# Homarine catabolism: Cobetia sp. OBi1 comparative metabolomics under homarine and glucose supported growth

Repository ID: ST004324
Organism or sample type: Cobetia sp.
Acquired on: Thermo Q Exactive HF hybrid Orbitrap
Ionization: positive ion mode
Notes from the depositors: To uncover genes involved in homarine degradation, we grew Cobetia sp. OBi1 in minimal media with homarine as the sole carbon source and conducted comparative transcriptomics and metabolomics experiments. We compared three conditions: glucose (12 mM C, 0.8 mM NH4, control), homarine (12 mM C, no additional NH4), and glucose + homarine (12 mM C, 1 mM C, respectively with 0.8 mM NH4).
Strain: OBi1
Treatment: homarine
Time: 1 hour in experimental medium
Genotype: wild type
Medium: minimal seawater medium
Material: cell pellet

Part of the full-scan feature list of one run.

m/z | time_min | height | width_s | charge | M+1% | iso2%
140.059 | 5.71 | 4.5e6 | 45 | - | - | -
140.062 | 5.71 | 2.2e6 | 44 | - | - | -
211.145 | 5.71 | 2.3e5 | 35 | - | - | -
280.131 | 5.73 | 1.6e5 | 13 | - | - | -
97.085 | 5.74 | 1.0e6 | 31 | - | - | -
252.171 | 5.76 | 1.7e5 | 20 | - | - | -
78.035 | 5.77 | 6.6e5 | 18 | - | - | -
79.042 | 5.77 | 3.6e5 | 28 | - | - | -
124.040 | 5.82 | 1.9e5 | 46 | - | - | -
278.113 | 5.83 | 1.4e5 | 7 | - | - | -
268.166 | 5.83 | 1.2e5 | 11 | - | - | -
138.012 | 5.85 | 2.4e5 | 13 | - | - | -
138.099 | 5.85 | 2.2e5 | 9 | - | - | -
80.050 | 5.88 | 2.3e5 | 32 | - | - | -
571.181 | 5.89 | 1.0e5 | 10 | - | - | -
110.060 | 5.92 | 7.7e5 | 116 | - | - | -
84.064 | 5.92 | 4.4e5 | 126 | - | - | -
308.161 | 5.92 | 1.4e5 | 20 | - | - | -
274.274 | 5.92 | 1.4e5 | 149 | - | - | -
137.936 | 5.94 | 2.5e5 | 14 | - | - | -
313.059 | 5.94 | 1.5e5 | 6 | - | - | -
116.107 | 5.94 | 1.1e5 | 153 | - | - | -
297.085 | 5.95 | 9.6e5 | 50 | 1 | 17 | -
95.025 | 5.95 | 1.4e5 | 280 | - | - | -
176.011 | 5.98 | 1.5e5 | 12 | - | - | -
92.037 | 6.00 | 6.1e5 | 571 | - | - | -
138.091 | 6.03 | 1.6e5 | 7 | - | - | -
149.014 | 6.13 | 1.3e5 | 81 | - | - | -
112.076 | 6.24 | 9.6e4 | 21 | - | - | -
161.092 | 6.25 | 1.4e5 | 36 | - | - | -
136.062 | 6.25 | 1.3e5 | 71 | - | - | -
144.982 | 6.27 | 2.0e6 | 139 | - | - | -
131.118 | 6.27 | 3.2e5 | 155 | - | - | -
233.915 | 6.27 | 2.6e5 | 89 | 1 | 7 | 84
341.104 | 6.27 | 2.5e5 | 88 | - | - | -
157.134 | 6.27 | 2.0e5 | 106 | - | - | -
284.197 | 6.27 | 1.1e5 | 61 | - | - | -
112.062 | 6.42 | 1.0e5 | 3 | - | - | -
137.046 | 6.43 | 1.1e6 | 24 | - | - | -
72.082 | 6.43 | 5.8e5 | 93 | 1 | 5 | -
353.937 | 6.43 | 2.7e5 | 97 | - | - | -
239.139 | 6.43 | 1.7e5 | 178 | - | - | -
122.097 | 6.45 | 9.4e4 | 89 | - | - | -
182.104 | 6.46 | 1.3e5 | 27 | - | - | -
355.935 | 6.51 | 1.2e5 | 97 | - | - | -
115.123 | 6.57 | 3.3e5 | 183 | - | - | -
296.046 | 6.59 | 9.9e5 | 152 | 1 | 5 | -
96.081 | 6.59 | 2.6e5 | 58 | - | - | -
111.092 | 6.64 | 3.8e5 | 7 | - | - | -
146.981 | 6.69 | 9.1e5 | 138 | - | - | -
89.108 | 6.73 | 2.1e5 | 82 | - | - | -
132.102 | 6.75 | 6.8e5 | 51 | - | - | -
114.092 | 6.75 | 1.6e5 | 201 | - | - | -
111.092 | 6.88 | 3.8e5 | 8 | - | - | -
118.052 | 6.97 | 1.8e5 | 6 | - | - | -
96.081 | 7.00 | 2.5e5 | 14 | - | - | -
113.108 | 7.05 | 1.5e6 | 196 | - | - | -
111.092 | 7.05 | 3.8e5 | 8 | - | - | -
98.097 | 7.05 | 1.0e5 | 208 | - | - | -
153.077 | 7.06 | 1.3e6 | 24 | 1 | 5 | 5
136.051 | 7.06 | 2.7e5 | 25 | 1 | 7 | -
117.049 | 7.08 | 1.4e7 | 15 | 1 | 2 | 2
112.051 | 7.08 | 2.9e6 | 17 | 1 | 4 | 1
233.090 | 7.08 | 1.1e6 | 12 | 1 | 5 | 3
228.092 | 7.08 | 4.0e5 | 12 | 1 | 8 | -
150.059 | 7.08 | 3.5e5 | 26 | 1 | 8 | -
116.052 | 7.08 | 3.3e5 | 15 | - | - | -
139.030 | 7.10 | 3.1e5 | 18 | - | - | -
309.041 | 7.10 | 2.5e5 | 149 | - | - | -
70.066 | 7.15 | 3.3e5 | 203 | - | - | -
86.097 | 7.18 | 1.4e5 | 49 | 1 | 10 | 13
133.099 | 7.21 | 6.0e5 | 22 | - | - | -
96.081 | 7.21 | 2.5e5 | 4 | - | - | -
87.094 | 7.21 | 2.2e5 | 22 | - | - | -
87.092 | 7.26 | 3.8e5 | 198 | - | - | -
171.092 | 7.29 | 1.4e5 | 109 | - | - | -
62.061 | 7.30 | 5.0e5 | 38 | - | - | -
234.077 | 7.30 | 3.2e5 | 68 | - | - | -
106.087 | 7.30 | 1.8e5 | 188 | 1 | 7 | -
115.948 | 7.30 | 1.3e5 | 17 | - | - | -
181.011 | 7.32 | 5.9e7 | 18 | 1 | 3 | -
180.008 | 7.32 | 1.0e6 | 18 | - | - | -
111.092 | 7.32 | 3.9e5 | 68 | - | - | -
64.017 | 7.32 | 2.7e5 | 29 | - | - | -
119.992 | 7.32 | 1.8e5 | 17 | - | - | -
165.988 | 7.32 | 9.4e4 | 18 | - | - | -
367.095 | 7.34 | 4.1e5 | 101 | 1 | 7 | -
100.937 | 7.34 | 1.0e5 | 18 | - | - | -
85.077 | 7.34 | 9.4e4 | 198 | - | - | -
171.113 | 7.35 | 9.5e5 | 162 | - | - | -
104.071 | 7.37 | 1.9e6 | 144 | - | - | -
88.076 | 7.37 | 1.5e6 | 156 | - | - | -
130.159 | 7.37 | 2.0e5 | 206 | - | - | -
105.043 | 7.38 | 1.5e5 | 40 | - | - | -
292.015 | 7.38 | 1.2e5 | 204 | - | - | -
114.111 | 7.38 | 1.0e5 | 184 | - | - | -
172.116 | 7.40 | 9.4e4 | 147 | - | - | -
268.015 | 7.41 | 1.7e5 | 200 | - | - | -
354.099 | 7.41 | 9.2e4 | 136 | - | - | -
60.065 | 7.43 | 1.6e5 | 35 | - | - | -
265.004 | 7.43 | 1.5e5 | 185 | - | - | -
123.103 | 7.46 | 3.5e5 | 18 | - | - | -
124.100 | 7.48 | 4.2e7 | 17 | 1 | 0 | -
123.097 | 7.48 | 1.1e6 | 17 | - | - | -
188.071 | 7.49 | 3.8e5 | 20 | 1 | 12 | -
182.153 | 7.49 | 3.0e5 | 17 | - | - | -
205.098 | 7.51 | 4.7e5 | 22 | 1 | 13 | -
190.108 | 7.51 | 3.0e5 | 106 | - | - | -
208.116 | 7.54 | 9.4e4 | 21 | - | - | -
258.182 | 7.62 | 1.1e5 | 51 | - | - | -
96.081 | 7.76 | 2.1e5 | 10 | - | - | -
139.143 | 7.79 | 2.6e5 | 25 | 1 | 8 | -
96.081 | 7.83 | 2.0e5 | 13 | - | - | -
175.108 | 7.91 | 9.1e5 | 26 | 1 | 7 | -
144.066 | 7.93 | 2.3e5 | 25 | 1 | 6 | -
112.062 | 7.93 | 1.6e5 | 15 | - | - | -
96.081 | 8.07 | 2.0e5 | 5 | - | - | -
96.081 | 8.16 | 2.0e5 | 31 | - | - | -
127.073 | 8.20 | 1.2e5 | 163 | - | - | -
112.051 | 8.23 | 1.6e6 | 15 | 1 | 4 | -
244.093 | 8.23 | 8.9e5 | 15 | 1 | 10 | 1
266.075 | 8.23 | 1.4e5 | 15 | 1 | 11 | -
157.097 | 8.25 | 6.2e5 | 16 | 1 | 8 | -
155.054 | 8.42 | 1.1e7 | 17 | 1 | 4 | -
118.087 | 8.42 | 3.9e6 | 174 | - | - | -
152.057 | 8.42 | 1.2e6 | 17 | - | - | -
177.036 | 8.42 | 6.8e5 | 15 | 1 | 5 | -
156.038 | 8.42 | 1.2e5 | 18 | - | - | -
122.081 | 8.44 | 1.4e6 | 15 | 1 | 4 | -
200.112 | 8.44 | 3.6e5 | 17 | 1 | 7 | -
154.057 | 8.44 | 2.1e5 | 17 | - | - | -
138.028 | 8.44 | 1.0e5 | 18 | - | - | -
126.137 | 8.47 | 6.5e5 | 28 | - | - | -
156.052 | 8.47 | 1.1e5 | 17 | - | - | -
80.132 | 8.49 | 1.7e5 | 26 | 1 | 5 | -
149.024 | 8.50 | 1.4e5 | 200 | - | - | -
166.073 | 8.59 | 8.5e5 | 16 | 1 | 6 | -
144.077 | 8.59 | 1.7e5 | 132 | - | - | -
250.988 | 8.64 | 1.1e6 | 190 | - | - | -
96.081 | 8.64 | 1.6e5 | 48 | - | - | -
194.085 | 8.64 | 1.5e5 | 187 | - | - | -
276.196 | 8.64 | 1.5e5 | 182 | - | - | -
338.342 | 8.67 | 1.1e5 | 102 | - | - | -
130.087 | 8.71 | 2.6e6 | 13 | 1 | 6 | -
84.081 | 8.71 | 3.3e5 | 15 | - | - | -
194.118 | 8.94 | 1.1e5 | 329 | - | - | -
127.050 | 8.99 | 5.6e5 | 14 | 1 | 6 | -
116.071 | 9.04 | 1.1e6 | 15 | 1 | 5 | -
115.087 | 9.04 | 2.1e5 | 9 | - | - | -
123.115 | 9.11 | 2.7e6 | 15 | 1 | 6 | -
122.109 | 9.11 | 6.7e5 | 14 | - | - | -
77.110 | 9.11 | 1.8e5 | 15 | - | - | -
121.102 | 9.11 | 1.6e5 | 14 | - | - | -
112.062 | 9.12 | 1.2e5 | 11 | - | - | -
212.095 | 9.15 | 3.0e6 | 190 | - | - | -
284.099 | 9.15 | 6.2e5 | 14 | 1 | 13 | -
152.057 | 9.15 | 5.7e5 | 15 | 1 | 6 | -
289.084 | 9.15 | 2.0e5 | 15 | 1 | 14 | -
157.042 | 9.15 | 1.8e5 | 14 | - | - | -
322.166 | 9.15 | 1.1e5 | 18 | - | - | -
115.087 | 9.17 | 3.7e5 | 8 | - | - | -
182.081 | 9.27 | 3.1e5 | 19 | 1 | 13 | -
643.325 | 9.28 | 3.3e5 | 24 | 1 | 31 | -
213.099 | 9.33 | 2.2e5 | 117 | - | - | -
206.103 | 9.36 | 1.8e5 | 12 | - | - | -
160.564 | 9.37 | 9.2e4 | 11 | - | - | -
171.077 | 9.39 | 4.1e5 | 15 | 1 | 10 | -
71.038 | 9.41 | 1.2e5 | 28 | - | - | -
130.050 | 9.42 | 2.8e6 | 13 | 1 | 5 | -
84.045 | 9.42 | 2.4e6 | 13 | 1 | 6 | -
115.087 | 9.42 | 2.2e6 | 13 | 1 | 5 | -
239.070 | 9.42 | 1.5e5 | 14 | - | - | -
161.092 | 9.44 | 8.4e7 | 13 | 1 | 7 | 1
144.066 | 9.44 | 1.9e7 | 13 | 1 | 7 | 1
162.090 | 9.44 | 5.8e5 | 13 | - | - | -
98.061 | 9.44 | 4.4e5 | 13 | - | - | -
183.074 | 9.44 | 3.3e5 | 10 | - | - | -
68.050 | 9.45 | 1.9e5 | 6 | - | - | -
143.172 | 9.45 | 9.5e4 | 8 | - | - | -
60.045 | 9.47 | 3.7e5 | 55 | - | - | -
142.639 | 9.47 | 2.5e5 | 12 | - | - | -
60.058 | 9.48 | 1.3e5 | 16 | - | - | -
201.135 | 9.48 | 9.8e4 | 12 | - | - | -
143.082 | 9.50 | 2.4e8 | 14 | 1 | 7 | -
97.077 | 9.50 | 3.6e6 | 15 | 1 | 6 | -
144.079 | 9.50 | 1.7e6 | 14 | 1 | 6 | -
98.084 | 9.50 | 1.2e5 | 12 | - | - | -
88.064 | 9.51 | 2.1e5 | 24 | - | - | -
68.050 | 9.51 | 1.9e5 | 4 | - | - | -
143.526 | 9.53 | 2.3e5 | 12 | - | - | -
101.071 | 9.54 | 2.1e5 | 28 | - | - | -
715.565 | 9.54 | 9.7e4 | 30 | - | - | -
719.059 | 9.56 | 1.7e6 | 41 | 1 | 7 | -
707.077 | 9.56 | 9.0e5 | 41 | 1 | 10 | -
712.569 | 9.56 | 1.0e5 | 23 | - | - | -
389.057 | 9.56 | 1.0e5 | 28 | - | - | -
718.023 | 9.56 | 9.3e4 | 59 | - | - | -
92.037 | 9.69 | 3.9e5 | 292 | - | - | -
711.071 | 9.72 | 7.3e6 | 41 | - | - | -
715.065 | 9.72 | 7.0e6 | 41 | - | - | -
717.062 | 9.72 | 3.9e6 | 41 | - | - | -
709.074 | 9.72 | 3.6e6 | 41 | 1 | 13 | -
554.058 | 9.72 | 1.0e6 | 28 | - | - | -
550.064 | 9.72 | 5.1e5 | 28 | - | - | -
609.058 | 9.72 | 1.9e5 | 16 | - | - | -
283.050 | 9.72 | 1.8e5 | 40 | - | - | -
501.054 | 9.72 | 1.7e5 | 27 | - | - | -
723.053 | 9.72 | 1.3e5 | 41 | - | - | -
555.056 | 9.73 | 6.6e5 | 27 | 1 | 53 | -
203.103 | 9.73 | 3.1e5 | 28 | 1 | 13 | -
287.044 | 9.73 | 2.1e5 | 27 | - | - | -
819.074 | 9.73 | 1.2e5 | 27 | - | - | -
421.549 | 9.73 | 9.3e4 | 15 | - | - | -
285.047 | 9.75 | 3.0e5 | 37 | - | - | -
442.060 | 9.75 | 1.4e5 | 24 | - | - | -
312.547 | 9.75 | 1.3e5 | 13 | - | - | -
553.559 | 9.77 | 1.2e5 | 27 | - | - | -
553.059 | 9.79 | 1.2e6 | 30 | - | - | -
336.053 | 9.79 | 5.5e5 | 30 | - | - | -
721.056 | 9.79 | 5.1e5 | 44 | - | - | -
607.061 | 9.79 | 3.6e5 | 22 | - | - | -
339.049 | 9.79 | 2.4e5 | 16 | - | - | -
604.065 | 9.79 | 2.1e5 | 22 | - | - | -
417.555 | 9.79 | 1.6e5 | 16 | - | - | -
873.076 | 9.79 | 1.4e5 | 19 | 1 | 80 | 61
713.567 | 9.79 | 1.1e5 | 27 | - | - | -
554.557 | 9.79 | 1.0e5 | 32 | 1 | 58 | 40
714.566 | 9.79 | 9.3e4 | 31 | - | - | -
364.552 | 9.79 | 9.1e4 | 25 | - | - | -
713.067 | 9.80 | 8.8e6 | 41 | 1 | 13 | -
338.051 | 9.80 | 1.3e6 | 29 | - | - | -
552.061 | 9.80 | 1.2e6 | 29 | - | - | -
712.069 | 9.80 | 1.1e6 | 36 | - | - | -
177.044 | 9.80 | 1.1e6 | 28 | - | - | -
179.041 | 9.80 | 1.0e6 | 30 | - | - | -
340.048 | 9.80 | 1.0e6 | 27 | - | - | -
551.062 | 9.80 | 8.2e5 | 31 | - | - | -
716.062 | 9.80 | 7.5e5 | 34 | - | - | -
446.054 | 9.80 | 6.1e5 | 20 | 1 | 33 | 57
444.057 | 9.80 | 4.8e5 | 22 | 1 | 44 | -
342.045 | 9.80 | 3.8e5 | 32 | - | - | -
606.062 | 9.80 | 3.7e5 | 16 | - | - | -
605.064 | 9.80 | 3.7e5 | 19 | - | - | -
181.038 | 9.80 | 3.6e5 | 29 | - | - | -
718.059 | 9.80 | 3.2e5 | 39 | - | - | -
391.054 | 9.80 | 2.6e5 | 25 | - | - | -
393.051 | 9.80 | 2.5e5 | 29 | - | - | -
418.554 | 9.80 | 2.4e5 | 16 | - | - | -
608.059 | 9.80 | 2.3e5 | 16 | - | - | -
419.552 | 9.80 | 2.1e5 | 16 | - | - | -
497.060 | 9.80 | 2.0e5 | 27 | - | - | -
420.551 | 9.80 | 1.6e5 | 17 | - | - | -
557.053 | 9.80 | 1.6e5 | 29 | - | - | -
365.551 | 9.80 | 1.5e5 | 13 | - | - | -
311.549 | 9.80 | 1.4e5 | 16 | - | - | -
603.066 | 9.80 | 1.4e5 | 22 | - | - | -
549.065 | 9.80 | 1.4e5 | 32 | - | - | -
821.071 | 9.80 | 1.3e5 | 22 | - | - | -
337.052 | 9.80 | 1.3e5 | 19 | - | - | -
450.048 | 9.80 | 1.2e5 | 20 | - | - | -
552.560 | 9.80 | 1.2e5 | 25 | - | - | -
872.077 | 9.80 | 1.1e5 | 16 | - | - | -
341.046 | 9.80 | 1.1e5 | 16 | - | - | -
344.042 | 9.80 | 9.6e4 | 27 | - | - | -
551.562 | 9.80 | 9.5e4 | 15 | - | - | -
499.057 | 9.82 | 2.2e5 | 31 | - | - | -
160.133 | 9.82 | 1.9e5 | 12 | - | - | -
146.118 | 9.82 | 1.4e5 | 14 | 1 | 8 | -
395.048 | 9.82 | 1.3e5 | 34 | - | - | -
660.064 | 9.82 | 1.0e5 | 33 | - | - | -
817.077 | 9.82 | 9.3e4 | 30 | - | - | -
140.011 | 9.92 | 1.2e5 | 11 | - | - | -
60.058 | 9.92 | 1.1e5 | 21 | - | - | -
247.058 | 9.93 | 1.1e6 | 10 | 1 | 7 | -
173.093 | 9.93 | 1.8e5 | 16 | - | - | -
112.062 | 9.93 | 1.1e5 | 20 | - | - | -
80.050 | 9.93 | 1.1e5 | 16 | - | - | -
98.985 | 9.95 | 1.9e5 | 9 | - | - | -
85.029 | 9.96 | 1.0e5 | 11 | - | - | -
162.076 | 9.98 | 1.8e8 | 11 | 1 | 7 | 1
98.061 | 9.98 | 2.2e7 | 11 | 1 | 5 | -
144.066 | 9.98 | 1.4e7 | 11 | 1 | 6 | 1
116.071 | 9.98 | 6.8e6 | 11 | 1 | 5 | -
163.074 | 9.98 | 7.6e5 | 10 | - | - | -
185.092 | 9.98 | 5.6e5 | 11 | 1 | 11 | -
269.040 | 9.98 | 2.9e5 | 7 | - | - | -
344.092 | 9.98 | 1.8e5 | 9 | - | - | -
131.034 | 9.98 | 9.9e4 | 10 | - | - | -
184.058 | 9.99 | 8.2e5 | 11 | 1 | 7 | -
70.066 | 9.99 | 3.2e5 | 15 | - | - | -
373.164 | 9.99 | 1.9e5 | 7 | 1 | 14 | -
161.543 | 9.99 | 1.6e5 | 8 | - | - | -
162.612 | 9.99 | 1.6e5 | 7 | - | - | -
60.058 | 9.99 | 1.6e5 | 10 | - | - | -
61.040 | 9.99 | 1.5e5 | 20 | - | - | -
292.015 | 9.99 | 1.2e5 | 78 | - | - | -
408.127 | 9.99 | 1.2e5 | 7 | - | - | -
60.065 | 10.01 | 4.5e5 | 54 | - | - | -
323.145 | 10.01 | 3.7e5 | 7 | - | - | -
367.109 | 10.01 | 2.4e5 | 9 | 1 | 20 | -
412.057 | 10.01 | 1.4e5 | 7 | - | - | -
389.091 | 10.01 | 1.1e5 | 10 | - | - | -
470.111 | 10.01 | 1.1e5 | 6 | - | - | -
345.127 | 10.01 | 1.1e5 | 7 | - | - | -
220.130 | 10.02 | 6.2e5 | 8 | 1 | 10 | -
457.115 | 10.02 | 1.2e5 | 7 | - | - | -
240.054 | 10.04 | 4.3e5 | 10 | - | - | -
166.047 | 10.04 | 9.2e4 | 11 | - | - | -
206.040 | 10.05 | 3.0e5 | 12 | 1 | 8 | -
94.066 | 10.07 | 8.6e5 | 88 | - | - | -
87.092 | 10.09 | 1.8e5 | 176 | - | - | -
64.017 | 10.10 | 3.0e5 | 21 | - | - | -
89.108 | 10.10 | 1.2e5 | 147 | - | - | -
353.937 | 10.12 | 1.8e5 | 86 | - | - | -
234.077 | 10.14 | 2.5e5 | 41 | - | - | -
120.066 | 10.15 | 7.4e5 | 13 | 1 | 5 | -
102.055 | 10.15 | 1.0e5 | 14 | - | - | -
80.949 | 10.19 | 1.1e5 | 32 | - | - | -
812.141 | 10.20 | 1.4e5 | 29 | 1 | 27 | 13
174.011 | 10.24 | 1.5e5 | 15 | - | - | -
130.047 | 10.29 | 8.2e5 | 15 | 1 | 2 | 4
152.029 | 10.29 | 1.7e5 | 15 | - | - | -
146.081 | 10.31 | 5.4e5 | 12 | 1 | 6 | -
132.102 | 10.42 | 2.2e5 | 16 | 1 | 7 | -
261.109 | 10.53 | 1.9e5 | 11 | 1 | 10 | -
174.088 | 10.53 | 1.4e5 | 21 | - | - | -
128.954 | 10.53 | 1.2e5 | 23 | - | - | -
346.198 | 10.54 | 2.7e6 | 14 | 1 | 17 | -
111.069 | 10.56 | 2.8e5 | 6 | - | - | -
313.051 | 10.63 | 2.5e5 | 6 | 1 | 10 | -
338.342 | 10.63 | 1.1e5 | 140 | - | - | -
111.069 | 10.65 | 4.8e5 | 7 | - | - | -
296.046 | 10.67 | 4.4e5 | 49 | - | - | -
581.131 | 10.67 | 1.6e5 | 6 | 1 | 23 | -
502.157 | 10.67 | 1.2e5 | 6 | 1 | 14 | -
112.062 | 10.72 | 1.3e5 | 17 | - | - | -
75.100 | 10.73 | 1.3e5 | 304 | - | - | -
90.056 | 10.75 | 3.1e6 | 12 | 1 | 3 | -
261.145 | 10.75 | 9.2e4 | 11 | - | - | -
93.074 | 10.76 | 5.7e6 | 12 | 1 | 3 | 1
131.082 | 10.76 | 2.1e6 | 11 | 1 | 6 | -
148.106 | 10.76 | 2.2e5 | 6 | - | - | -
106.087 | 10.76 | 1.7e5 | 110 | - | - | -
134.101 | 10.76 | 1.0e5 | 10 | - | - | -
361.154 | 10.78 | 1.6e6 | 11 | 1 | 13 | 3
358.135 | 10.78 | 8.2e5 | 11 | 1 | 14 | 3
190.108 | 10.78 | 1.7e5 | 25 | - | - | -
88.040 | 10.78 | 1.3e5 | 12 | - | - | -
134.081 | 10.78 | 1.2e5 | 11 | - | - | -
314.145 | 10.80 | 1.8e6 | 16 | 1 | 13 | 2
269.087 | 10.80 | 6.4e5 | 11 | 1 | 11 | 3
127.039 | 10.80 | 4.1e5 | 11 | 1 | 6 | -
554.193 | 10.80 | 3.1e5 | 11 | 1 | 25 | 7
364.091 | 10.80 | 2.4e5 | 16 | - | - | -
213.099 | 10.80 | 1.8e5 | 14 | - | - | -
99.045 | 10.80 | 1.2e5 | 10 | - | - | -
239.139 | 10.80 | 1.1e5 | 55 | - | - | -
60.058 | 10.80 | 1.1e5 | 14 | - | - | -
286.113 | 10.81 | 3.2e7 | 11 | 1 | 10 | 2
88.076 | 10.81 | 1.2e6 | 229 | - | - | -
85.029 | 10.81 | 1.1e6 | 11 | 1 | 6 | -
97.029 | 10.81 | 8.6e5 | 11 | 1 | 5 | -
84.064 | 10.81 | 3.5e5 | 9 | - | - | -
109.029 | 10.81 | 2.8e5 | 11 | 1 | 6 | -
204.087 | 10.81 | 2.3e5 | 10 | 1 | 9 | -
163.060 | 10.81 | 2.0e5 | 11 | 1 | 5 | -
372.150 | 10.81 | 1.7e5 | 16 | - | - | -
330.140 | 10.81 | 1.7e5 | 15 | 1 | 14 | -
86.061 | 10.81 | 1.4e5 | 68 | - | - | -
107.034 | 10.81 | 9.5e4 | 10 | - | - | -
290.135 | 10.83 | 2.7e6 | 12 | 1 | 11 | -
62.061 | 10.83 | 7.3e5 | 43 | 1 | 4 | -
145.050 | 10.83 | 5.7e5 | 11 | 1 | 7 | -
180.087 | 10.83 | 2.2e5 | 11 | 1 | 7 | -
194.085 | 10.83 | 1.7e5 | 15 | - | - | -
74.061 | 10.86 | 1.8e5 | 22 | - | - | -
147.077 | 10.87 | 5.8e6 | 11 | 1 | 6 | 1
130.050 | 10.87 | 3.6e6 | 10 | 1 | 5 | 1
84.045 | 10.87 | 7.6e5 | 14 | 1 | 5 | -
171.077 | 10.87 | 4.4e5 | 10 | 1 | 8 | -
101.071 | 10.87 | 2.0e5 | 34 | - | - | -
120.066 | 10.89 | 1.0e6 | 11 | 1 | 4 | -
307.043 | 10.91 | 8.7e5 | 23 | 1 | 11 | 31
291.069 | 10.92 | 9.3e6 | 23 | 1 | 10 | 2
559.149 | 10.92 | 1.4e6 | 21 | 1 | 20 | 6
173.092 | 10.94 | 1.4e6 | 10 | 1 | 7 | -
369.046 | 10.94 | 1.8e5 | 22 | - | - | -
114.055 | 10.95 | 1.5e5 | 12 | - | - | -
156.077 | 10.97 | 2.9e5 | 69 | - | - | -
581.131 | 10.97 | 1.7e5 | 8 | - | - | -
88.113 | 10.97 | 9.7e4 | 51 | - | - | -
157.074 | 10.99 | 2.1e6 | 67 | 1 | 6 | -
61.040 | 10.99 | 1.4e5 | 43 | - | - | -
114.075 | 10.99 | 1.0e5 | 12 | - | - | -
502.157 | 10.99 | 9.9e4 | 10 | - | - | -
60.065 | 11.00 | 4.6e5 | 35 | - | - | -
60.045 | 11.00 | 4.4e5 | 35 | 1 | 11 | -
95.061 | 11.00 | 3.8e5 | 34 | 1 | 6 | -
60.058 | 11.00 | 1.6e5 | 20 | - | - | -
158.558 | 11.00 | 1.5e5 | 10 | - | - | -
